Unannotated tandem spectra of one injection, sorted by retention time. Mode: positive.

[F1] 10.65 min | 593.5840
141.054 18
154.053 14
167.071 15
173.078 56
184.889 18
193.055 14
211.064 14
213.074 23
214.077 22
239.094 18
239.134 14
252.869 15
271.119 14
281.298 18
282.290 17
309.320 14
388.855 30
407.175 14
450.268 15
477.863 18
479.276 19
524.827 16
525.286 20
553.454 18
564.654 17
590.449 19
591.333 14
591.383 100

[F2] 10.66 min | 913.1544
165.010 5
226.953 14
244.989 6
254.288 4
265.973 5
302.219 4
362.921 8
364.333 4
447.906 4
469.349 4
480.550 4
492.551 8
494.450 5
494.510 4
494.566 100
495.569 51
496.387 5
496.578 5
497.527 4
508.584 4
522.590 4
524.342 4
649.887 4
683.409 4
843.647 4
909.667 5
910.410 4
911.653 5

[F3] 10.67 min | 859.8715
158.960 2
226.952 6
227.121 1
228.958 1
242.934 1
252.875 1
293.145 1
296.250 1
315.158 2
332.901 1
354.828 1
438.500 4
439.508 3
441.297 100
441.373 2
442.301 23
442.770 1
442.875 1
443.304 4
446.173 1
469.357 1
482.321 2
522.591 3
538.789 1
566.889 1
608.861 1
651.877 1
783.475 1

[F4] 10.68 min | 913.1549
110.029 4
158.832 4
197.982 4
226.949 18
312.302 4
362.919 5
408.160 4
423.924 4
439.924 4
441.289 5
493.310 4
494.350 5
494.500 4
494.565 100
495.569 53
496.572 12
497.212 4
497.556 4
498.397 4
509.579 6
522.598 4
569.886 4
592.799 4
774.506 5
779.276 4
840.378 4
848.514 4
910.637 4

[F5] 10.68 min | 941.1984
158.965 6
160.978 3
226.951 18
256.967 4
261.111 3
294.939 8
332.934 4
336.918 4
362.928 11
430.912 3
442.318 3
442.863 4
487.059 4
498.897 7
508.581 4
509.583 3
520.371 5
522.596 100
522.744 5
523.601 43
524.603 9
540.962 4
634.870 7
634.918 5
796.749 3
808.768 4
923.884 4
939.586 4

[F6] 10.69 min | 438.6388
113.057 59
167.146 60
184.891 57
214.255 48
226.942 49
226.969 52
227.193 47
239.018 53
259.285 63
267.146 79
293.097 69
315.156 100
358.903 51
372.162 52
394.377 51
395.199 55
420.886 53
423.388 57

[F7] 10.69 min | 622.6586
158.961 45
197.966 45
201.073 63
226.948 46
227.212 59
244.846 54
261.150 48
265.117 53
273.089 50
324.363 45
329.248 55
364.144 45
378.906 52
379.926 57
399.328 49
417.240 54
430.909 46
499.385 47
522.617 50
537.899 51
581.476 96
582.660 70
604.441 47
619.451 100
620.409 59
620.472 47
620.897 76
620.937 57

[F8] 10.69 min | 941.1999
138.064 5
158.965 4
226.953 8
260.948 3
265.965 6
283.934 4
287.152 3
294.931 3
306.886 3
356.070 3
360.201 4
391.147 3
401.941 5
463.162 4
465.224 4
468.884 4
494.561 3
522.596 100
523.598 28
523.655 5
524.607 14
525.609 3
574.847 3
634.876 6
741.874 3
838.850 6
938.788 5
939.599 55

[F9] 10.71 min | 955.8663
158.970 62
218.105 57
226.951 92
242.922 54
278.970 58
308.890 65
349.131 68
362.935 60
362.967 53
397.231 50
414.776 67
438.506 60
446.808 68
449.243 58
457.131 60
488.321 69
522.616 53
535.225 58
536.612 100
538.351 51
538.586 53
598.838 54
663.857 54
735.141 58
820.812 61
864.804 61
887.559 64
939.575 58

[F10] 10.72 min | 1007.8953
209.113 2
226.949 6
265.964 2
294.940 2
362.928 2
377.134 2
438.498 3
451.874 2
460.899 2
591.389 5
625.880 2
643.789 2
701.380 2
741.901 2
806.751 2
928.924 2
938.937 2
939.595 100
939.728 3
940.441 2
940.599 53
940.762 2
941.597 17
941.862 2
942.607 3
943.616 2
1003.678 2
1006.239 2

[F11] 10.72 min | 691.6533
177.094 16
188.146 16
189.090 21
194.049 15
205.084 57
206.087 15
233.079 36
251.091 100
252.092 52
269.104 24
318.163 16
325.164 24
326.161 21
347.152 20
347.297 15
368.337 16
407.163 20
463.232 18
467.202 18
519.295 49
520.290 24
576.346 16
579.313 30
580.314 42
631.419 37
632.430 19
668.109 17
689.492 33

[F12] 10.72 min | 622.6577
133.097 85
137.116 79
145.958 74
158.972 74
186.082 77
199.098 85
205.007 98
206.046 85
226.955 75
243.111 72
249.105 81
263.125 98
279.928 75
282.317 75
308.132 72
320.866 77
338.337 70
353.215 91
353.896 75
354.147 91
355.954 81
488.787 94
521.389 70
533.210 74
545.554 72
577.364 79
583.486 100
620.388 91

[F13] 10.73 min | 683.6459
121.023 56
131.089 51
146.119 52
161.092 51
205.083 53
206.090 64
207.100 52
211.173 56
233.080 78
251.093 100
252.101 62
271.073 61
307.151 52
325.173 52
367.173 53
371.164 61
520.563 54
522.612 58
557.316 61
609.434 84
613.336 67
628.453 53
660.973 76
663.458 52
664.564 55
680.391 60
680.495 54
681.595 62

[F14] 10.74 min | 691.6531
121.100 18
134.102 19
159.078 14
161.095 18
169.089 16
205.085 59
226.956 13
233.079 23
251.091 100
252.095 44
269.102 25
271.077 27
272.090 14
280.178 13
325.170 21
347.148 15
407.172 25
467.196 14
519.291 44
520.299 27
571.393 27
576.343 15
577.364 12
580.324 21
631.422 31
633.453 15
688.473 35
689.492 41

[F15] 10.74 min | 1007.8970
158.967 5
226.014 6
226.950 15
323.158 4
327.993 5
357.280 4
384.181 4
388.840 4
430.908 6
443.257 4
448.970 4
543.312 5
556.776 4
583.362 4
631.398 4
849.501 4
924.254 4
938.599 4
939.598 100
940.598 66
940.880 5
941.155 4
941.605 24
942.602 9
948.783 4
1000.012 4
1004.677 5
1005.261 4

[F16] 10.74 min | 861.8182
226.952 9
249.113 4
252.872 5
304.132 4
415.176 17
416.180 8
438.504 4
439.511 5
441.297 100
442.299 21
443.308 12
471.240 11
472.248 8
496.580 5
527.299 11
528.302 6
581.251 6
619.288 5
637.301 5
638.299 7
675.358 4
693.358 11
695.367 5
731.401 9
732.397 5
749.425 10
800.533 5
859.540 19

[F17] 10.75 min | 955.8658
226.949 100
230.992 40
242.922 38
265.964 34
268.968 45
311.007 37
313.940 42
344.208 36
362.925 94
371.168 37
427.216 44
442.298 39
463.788 34
471.218 36
493.227 36
495.209 33
523.596 87
536.621 38
537.612 42
540.662 45
566.882 33
592.826 34
640.456 38
820.111 38
822.672 38
828.412 36
911.720 34
951.820 33

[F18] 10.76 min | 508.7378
127.040 22
133.081 16
186.891 20
200.955 17
226.953 25
256.314 19
269.147 18
271.339 17
276.030 18
282.883 19
284.330 17
289.122 19
295.816 17
326.934 21
334.822 17
343.758 20
371.162 27
439.299 16
441.148 19
441.294 100
442.297 46
471.093 34
475.795 23
487.297 25
487.769 41
505.346 41
506.330 16
506.570 16

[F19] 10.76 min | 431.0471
158.963 37
177.108 6
197.974 6
226.951 100
227.956 4
228.961 6
244.074 6
250.880 7
252.872 5
265.965 6
311.295 12
312.303 5
325.228 7
331.168 7
362.931 10
364.136 6
365.143 7
368.199 6
377.138 6
395.223 6
415.259 14
423.707 7
428.236 17
429.173 7
429.281 12
429.321 18
429.371 5
429.428 5

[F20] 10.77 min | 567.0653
150.132 14
158.963 41
184.883 13
193.055 14
204.095 11
226.952 83
228.958 11
256.964 14
269.144 13
284.297 12
294.940 26
295.951 13
310.172 11
359.869 12
362.926 100
363.922 13
370.253 11
371.237 13
419.364 13
430.913 62
448.851 12
523.551 12
526.939 12
536.594 11
564.348 19
565.255 12
565.337 23
565.388 23

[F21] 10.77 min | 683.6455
151.079 53
194.998 38
205.081 43
214.964 43
226.956 61
251.096 38
263.121 42
269.096 72
293.098 55
306.138 57
312.834 41
419.226 40
427.727 41
430.922 40
447.899 38
475.019 55
496.393 47
497.308 62
513.370 38
515.324 38
574.330 57
597.354 100
612.354 43
614.354 45
616.962 43
628.463 44
651.904 53
681.409 46

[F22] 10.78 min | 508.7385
139.151 17
167.103 13
171.059 15
184.887 21
223.062 17
226.949 52
233.099 14
277.295 16
280.872 14
289.190 15
319.234 16
393.220 16
393.248 16
402.224 14
435.200 16
438.236 14
441.296 100
442.297 37
443.290 14
461.186 14
475.804 29
501.148 14
504.021 15
504.816 14
505.356 33
506.363 28
506.562 30
507.223 27

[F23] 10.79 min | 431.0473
135.102 8
149.129 5
150.132 7
156.987 6
158.961 44
184.887 8
225.939 6
226.951 100
259.241 7
263.116 6
294.929 6
296.977 6
309.181 7
311.305 8
312.303 6
320.853 7
345.146 6
362.922 5
412.357 6
415.251 12
428.258 18
428.361 5
429.168 5
429.251 5
429.279 10
429.316 14

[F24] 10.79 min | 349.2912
261.106 66
281.896 66
318.172 69
347.134 66
347.170 100

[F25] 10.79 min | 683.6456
129.986 61
148.120 71
174.938 57
187.072 52
205.087 51
215.075 54
226.955 64
246.846 57
270.985 62
290.165 52
301.165 58
302.915 46
308.148 53
312.328 47
325.161 75
333.952 51
427.143 51
456.285 63
466.500 49
479.967 51
481.892 100
501.794 49
609.782 47
613.068 55
614.329 75
615.342 63
679.836 58
681.447 48

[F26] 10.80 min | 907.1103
132.987 7
158.962 10
226.951 100
283.255 8
326.334 11
336.931 9
357.270 13
357.853 8
362.925 32
427.155 11
430.918 15
432.924 9
464.899 9
494.565 91
495.566 14
536.889 8
566.891 11
634.879 18
635.866 8
702.866 9
741.479 8
770.854 22
771.843 8
819.844 8
838.835 14
903.562 10
904.573 13
905.567 12

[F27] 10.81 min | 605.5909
132.989 27
179.069 55
180.076 25
181.076 22
192.119 25
207.063 28
225.077 48
226.954 31
233.135 30
233.172 21
266.968 25
282.321 27
333.952 45
362.926 35
378.194 22
382.156 48
404.923 37
407.185 22
422.275 22
433.260 36
434.256 25
453.272 24
469.368 22
469.925 52
493.276 100
591.352 26
602.465 28
603.489 28

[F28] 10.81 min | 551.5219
102.939 39
149.129 41
150.125 37
155.065 44
169.047 49
199.093 39
201.069 36
253.893 41
265.961 53
266.289 36
283.322 40
290.911 39
295.190 43
349.039 36
349.988 56
350.811 37
413.260 42
425.282 46
443.346 39
469.217 39
481.264 100
482.263 100
485.297 49
492.557 72
540.492 41
548.481 50
549.339 44
549.420 48

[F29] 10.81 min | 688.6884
187.075 52
205.085 59
226.955 27
233.083 68
251.003 17
251.090 100
252.094 24
265.958 25
269.103 62
270.106 20
271.085 22
290.138 21
325.164 34
326.167 24
430.941 16
459.272 19
460.270 23
519.297 28
520.293 17
571.396 18
579.312 22
579.366 20
580.313 18
628.453 19
631.414 55
632.473 18
685.437 17
686.467 42

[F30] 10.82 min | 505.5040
109.100 23
125.132 26
155.075 26
184.890 29
186.889 23
188.993 26
205.127 25
217.070 28
253.873 23
256.296 28
257.108 25
270.318 26
284.344 25
285.335 23
304.976 30
337.010 24
352.901 23
369.078 24
393.216 23
419.895 22
437.235 70
441.301 100
442.306 24
461.362 22
466.522 25
475.293 32
503.279 43
503.365 22

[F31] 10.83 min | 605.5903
151.074 22
179.070 77
189.056 15
207.067 30
225.076 49
226.949 33
265.968 26
321.133 16
336.926 43
362.930 18
377.187 26
381.151 19
383.167 17
401.935 53
407.265 18
433.248 39
434.175 17
441.307 19
473.112 16
476.347 17
483.535 16
493.275 100
494.282 36
545.380 26
571.384 16
573.465 15
573.836 16
583.915 16

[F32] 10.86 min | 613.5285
137.091 54
139.965 47
175.958 57
181.065 53
226.951 62
254.949 68
281.134 68
283.268 93
285.129 57
311.186 47
314.314 57
337.105 46
355.069 53
372.918 71
379.918 55
415.031 58
468.328 59
474.934 42
475.300 58
479.200 47
521.590 63
524.830 55
531.874 51
556.832 61
611.331 100
611.416 62
611.494 37
611.576 50

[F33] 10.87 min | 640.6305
105.863 51
150.144 59
197.977 55
225.120 74
226.950 67
253.870 48
283.267 100
285.133 50
295.959 53
298.862 74
305.115 59
311.312 65
369.893 59
379.108 49
401.932 80
413.189 50
437.261 55
441.311 56
475.812 50
507.354 48
507.856 55
566.443 51
569.312 80
573.455 56
638.504 62
638.542 65
638.602 48
638.956 51

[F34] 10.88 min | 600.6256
123.913 18
151.076 26
158.963 25
161.059 26
179.070 46
180.784 19
189.054 19
197.079 22
207.066 46
225.075 100
226.079 39
226.952 71
281.135 27
299.150 33
300.156 16
328.036 17
362.924 25
393.260 23
402.955 16
411.269 51
412.271 25
430.920 20
433.254 32
493.275 71
523.401 19
545.383 69
597.296 20
598.408 19

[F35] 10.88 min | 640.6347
132.987 38
158.963 58
205.193 37
226.949 87
235.111 48
243.934 45
311.295 83
313.194 48
368.895 48
397.331 46
430.914 58
437.179 39
447.924 49
504.843 41
505.843 42
542.918 42
544.891 43
558.261 42
569.308 59
574.834 44
597.851 45
598.474 47
605.392 44
633.041 41
637.399 55
638.375 94
638.497 43
638.681 100

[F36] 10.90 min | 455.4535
111.115 27
143.111 33
184.894 38
226.948 33
227.930 33
252.875 100
273.043 35
283.734 28
287.983 27
301.169 27
305.171 35
315.157 50
320.860 43
323.336 29
328.816 29
339.836 31
341.037 29
378.458 29
385.231 45
387.152 31
412.292 30
413.275 33
441.312 27
453.205 51
453.258 49
453.306 43
453.520 47
453.804 39

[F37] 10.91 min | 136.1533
107.071 29
115.957 17
119.074 14
120.084 16
121.088 100
122.092 26
123.964 15
134.097 18

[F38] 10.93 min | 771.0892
129.993 9
133.081 9
158.961 16
226.950 100
228.961 10
265.951 10
265.997 11
292.965 10
293.176 9
294.941 18
320.861 9
362.929 27
384.821 11
388.849 10
421.252 15
430.911 20
441.299 11
469.918 10
470.921 10
498.901 30
566.896 14
606.409 14
634.879 20
641.133 10
702.864 11
706.492 10
727.641 10
769.530 31

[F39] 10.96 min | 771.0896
90.973 13
132.984 14
133.092 15
158.961 28
176.024 14
226.950 100
243.137 12
294.936 20
334.178 14
360.951 18
362.843 12
362.923 23
401.943 12
421.257 15
430.917 82
455.318 15
498.901 69
498.999 14
542.344 14
545.361 13
566.888 69
575.350 13
593.417 12
634.876 43
725.619 12
745.496 16
768.534 13
769.539 18

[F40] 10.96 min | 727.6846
155.063 34
184.894 32
200.948 48
209.045 31
226.947 100
242.918 29
254.883 30
271.077 32
296.960 37
320.864 76
335.955 29
342.903 28
368.200 36
385.384 33
392.258 29
420.899 29
436.763 34
494.570 34
497.565 32
524.826 45
525.301 29
567.843 34
601.326 29
620.844 36
681.462 38
685.438 93
686.428 49
724.440 41

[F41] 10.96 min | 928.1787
130.991 3
158.962 5
215.177 4
226.953 13
262.091 4
265.958 4
305.084 3
362.177 4
362.924 8
363.928 4
381.013 4
430.911 7
441.290 6
493.547 4
494.564 100
495.343 7
495.570 45
496.575 6
508.580 10
509.582 7
522.599 5
725.828 4
756.812 4
859.549 4
864.802 4
924.017 4
925.037 4
926.622 6

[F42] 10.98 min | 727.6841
158.963 13
168.196 14
216.925 17
226.949 100
251.025 15
252.895 13
294.142 14
295.204 14
311.252 13
320.859 28
336.927 13
397.125 13
441.288 13
455.317 15
456.847 13
524.844 13
569.775 16
589.846 14
592.846 14
660.801 19
685.438 42
686.435 23
701.119 13
702.859 14
705.922 12
722.621 13
724.511 13
725.446 22

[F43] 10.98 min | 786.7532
216.098 30
226.951 100
265.960 45
288.122 31
301.169 42
311.208 28
317.189 29
319.149 28
319.174 36
346.164 98
347.180 29
364.176 50
369.217 28
420.895 28
430.910 40
498.910 26
502.250 39
514.756 32
531.286 52
604.336 29
614.359 31
616.361 35
651.862 41
677.427 35
678.424 37
726.503 26
727.516 33
743.628 28

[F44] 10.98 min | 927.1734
181.095 3
197.983 3
226.953 20
243.960 3
264.924 3
265.964 6
320.872 3
326.076 3
326.863 3
343.121 3
362.919 3
401.947 3
422.935 3
439.504 3
442.865 3
472.915 3
494.564 100
495.569 39
496.572 11
497.571 6
508.579 8
522.594 4
522.642 4
566.966 3
576.669 3
636.351 3
771.483 3
787.836 4

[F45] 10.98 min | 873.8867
217.102 14
226.954 42
244.962 11
265.963 30
273.067 13
327.184 11
362.922 14
363.191 14
430.917 26
438.504 73
439.503 37
440.513 16
441.298 82
442.297 20
443.305 15
454.500 11
455.311 100
456.318 54
457.323 14
468.545 10
498.893 15
566.883 14
588.286 10
605.251 13
640.393 10
812.512 11
814.512 12
870.574 11

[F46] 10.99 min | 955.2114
158.963 11
165.008 6
209.039 6
217.101 5
226.954 14
230.981 5
242.926 5
294.951 8
309.290 6
346.120 5
349.129 5
362.929 6
373.365 7
388.881 6
418.962 5
430.914 7
446.890 6
455.318 8
476.222 5
482.752 5
519.317 5
522.596 100
523.600 42
524.601 15
661.794 5
715.450 5
877.619 5
889.455 5

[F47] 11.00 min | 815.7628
158.967 32
172.115 34
226.953 100
243.106 28
256.911 32
264.927 27
267.968 29
271.150 33
286.186 30
313.082 26
341.887 27
362.933 27
365.803 26
374.898 28
395.264 26
403.376 33
407.145 28
430.928 26
494.560 35
504.952 28
545.008 27
559.726 29
624.848 28
644.418 43
664.767 30
702.875 31
730.420 28
813.485 37

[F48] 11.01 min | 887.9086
124.039 10
158.961 6
164.934 8
165.013 6
185.896 8
226.950 30
242.923 12
362.928 7
378.896 7
391.451 10
401.934 11
404.912 7
430.917 10
441.296 10
454.505 7
455.311 100
456.319 26
457.318 7
458.327 9
464.904 7
495.344 8
495.569 8
522.601 7
567.848 8
591.255 9
684.844 7
816.509 7
854.733 7

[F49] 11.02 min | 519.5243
171.010 12
184.887 13
226.950 21
233.112 12
268.294 14
270.316 100
271.318 13
296.123 21
298.347 14
317.045 12
354.029 14
366.919 12
389.415 14
407.238 46
408.244 17
447.852 15
455.314 60
456.318 13
460.663 16
463.297 14
483.791 14
485.272 12
488.279 13
489.507 13
496.368 14
517.216 19
517.319 13
517.369 69

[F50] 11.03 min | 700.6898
158.961 51
226.951 100
228.133 31
247.135 17
256.133 25
257.138 22
265.151 17
266.079 17
271.072 46
274.142 21
302.142 52
320.155 26
362.926 47
430.913 67
430.971 17
431.914 20
455.310 18
489.194 17
498.899 27
528.331 69
529.334 28
566.880 39
588.342 20
589.356 17
595.928 17
640.462 47
641.458 31
697.445 17

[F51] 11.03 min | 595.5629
111.042 32
121.090 40
139.077 34
158.959 36
184.883 75
226.952 57
227.948 31
228.956 32
246.934 33
261.992 32
267.242 52
283.145 33
283.323 31
294.255 40
294.938 36
320.855 36
407.310 37
429.311 35
430.915 35
456.882 37
463.246 42
466.253 35
483.209 48
511.379 37
525.303 38
553.446 100
554.458 45
593.367 33

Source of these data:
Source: Cyanobacteria
Mass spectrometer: maXis
Preparation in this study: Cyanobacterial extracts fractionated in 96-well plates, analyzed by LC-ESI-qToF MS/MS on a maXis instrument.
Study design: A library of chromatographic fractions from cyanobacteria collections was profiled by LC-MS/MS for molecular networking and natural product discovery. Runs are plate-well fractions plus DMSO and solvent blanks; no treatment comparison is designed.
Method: LC-ESI-qToF MS/MS, maXis
Data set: Cyanobacteria
Repository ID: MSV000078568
